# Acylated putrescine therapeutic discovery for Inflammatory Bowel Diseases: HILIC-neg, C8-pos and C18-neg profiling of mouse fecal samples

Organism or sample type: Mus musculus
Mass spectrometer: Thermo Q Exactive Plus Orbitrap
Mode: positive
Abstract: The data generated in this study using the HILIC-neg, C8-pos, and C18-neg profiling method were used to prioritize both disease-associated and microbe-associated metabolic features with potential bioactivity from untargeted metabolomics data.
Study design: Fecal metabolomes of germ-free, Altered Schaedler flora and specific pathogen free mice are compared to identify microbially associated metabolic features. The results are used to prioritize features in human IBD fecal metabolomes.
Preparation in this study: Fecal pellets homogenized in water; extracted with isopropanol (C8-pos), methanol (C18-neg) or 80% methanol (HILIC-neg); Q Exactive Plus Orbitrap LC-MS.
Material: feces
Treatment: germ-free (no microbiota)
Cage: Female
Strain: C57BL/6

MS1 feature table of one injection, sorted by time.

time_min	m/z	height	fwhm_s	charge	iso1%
11.49	897.654	3.1e5	3	-	-
11.49	904.733	1.3e6	5	-	-
11.49	937.794	3.3e5	5	-	-
11.50	919.702	7.5e5	6	1	34
11.50	938.793	4.2e5	5	-	-
11.51	304.284	5.5e5	200	-	-
11.54	696.663	3.6e5	3	-	-
11.55	867.682	1.5e6	3	1	58
11.55	664.602	6.9e5	3	-	-
11.55	409.382	5.1e5	4	-	-
11.55	676.601	4.7e5	3	1	51
11.55	369.351	3.1e5	4	1	32
11.55	687.604	1.0e6	3	1	45
11.56	808.738	3.6e5	5	1	65
11.56	889.725	5.8e5	3	1	77
11.57	927.738	3.9e5	3	-	-
11.58	810.752	1.1e6	3	1	47
11.58	839.711	3.2e5	2	-	-
11.59	834.753	1.7e6	5	1	62
11.59	946.784	1.5e6	4	1	71
11.59	317.324	3.4e5	188	-	-
11.60	576.506	3.1e5	3	-	-
11.61	1007.679	3.8e5	4	-	-
11.61	855.744	1.4e6	4	1	56
11.61	939.694	7.7e5	4	1	51
11.61	575.502	6.8e5	4	-	-
11.61	599.502	4.9e5	3	1	46
11.61	873.843	7.7e5	3	1	30
11.61	864.696	5.2e5	4	1	38
11.62	945.709	3.7e5	4	-	-
11.63	863.691	6.8e5	3	-	-
11.63	895.699	6.3e5	6	-	-
11.63	914.790	5.6e5	5	-	-
11.65	708.664	1.7e6	4	1	52
11.65	842.700	1.3e6	4	1	45
11.65	825.673	1.0e6	3	1	64
11.65	885.673	4.8e5	4	1	72
11.65	713.618	3.1e5	3	-	-
11.65	847.657	7.7e5	3	1	60
11.65	980.276	5.1e5	5	-	-
